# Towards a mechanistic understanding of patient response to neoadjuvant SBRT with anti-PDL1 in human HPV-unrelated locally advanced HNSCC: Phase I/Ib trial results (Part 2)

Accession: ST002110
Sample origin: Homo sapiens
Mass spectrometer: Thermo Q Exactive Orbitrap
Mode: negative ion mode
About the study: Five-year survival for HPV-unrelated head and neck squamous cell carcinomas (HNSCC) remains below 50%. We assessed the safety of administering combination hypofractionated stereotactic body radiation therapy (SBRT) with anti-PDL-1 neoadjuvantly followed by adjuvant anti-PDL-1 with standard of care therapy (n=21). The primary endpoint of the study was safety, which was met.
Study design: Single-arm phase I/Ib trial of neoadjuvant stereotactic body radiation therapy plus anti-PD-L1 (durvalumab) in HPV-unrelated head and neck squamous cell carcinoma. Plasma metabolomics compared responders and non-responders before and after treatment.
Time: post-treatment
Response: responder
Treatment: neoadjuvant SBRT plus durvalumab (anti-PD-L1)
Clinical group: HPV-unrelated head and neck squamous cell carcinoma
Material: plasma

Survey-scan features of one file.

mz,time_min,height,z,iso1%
485.003,0.67,4.1e5,-,-
537.016,0.67,3.4e5,-,-
307.064,0.67,3.1e5,-,-
86.023,0.67,2.8e5,-,-
551.032,0.67,2.4e5,-,-
102.055,0.67,2.2e5,-,-
91.029,0.67,2.1e5,-,-
261.059,0.67,2.1e5,-,-
285.989,0.67,1.9e5,-,-
154.061,0.67,1.5e6,1,6
114.055,0.68,3.7e6,1,6
196.058,0.68,1.1e6,-,-
182.042,0.68,6.0e5,-,-
129.054,0.68,1.7e7,1,6
130.086,0.68,1.4e7,1,7
116.070,0.68,1.1e7,1,6
224.061,0.68,4.4e6,2,19
117.054,0.68,4.2e6,1,5
198.074,0.68,4.1e6,1,7
115.039,0.68,3.9e6,1,5
197.031,0.68,3.3e6,-,-
180.066,0.68,2.9e6,1,9
223.082,0.68,2.5e6,1,8
112.050,0.68,2.4e6,-,-
212.090,0.68,2.2e6,1,9
184.058,0.68,1.7e6,1,5
212.002,0.68,1.5e6,-,-
209.066,0.68,1.3e6,-,-
172.990,0.68,1.2e6,-,-
238.077,0.68,9.1e5,2,23
211.058,0.68,6.8e5,-,-
163.060,0.68,6.0e5,-,-
280.078,0.68,5.5e5,-,-
197.042,0.68,5.4e5,-,-
225.069,0.68,5.3e5,2,29
243.062,0.68,5.1e5,-,-
148.043,0.68,5.1e5,-,-
259.010,0.68,4.4e5,-,-
362.081,0.68,4.3e5,-,-
266.018,0.68,4.1e5,-,-
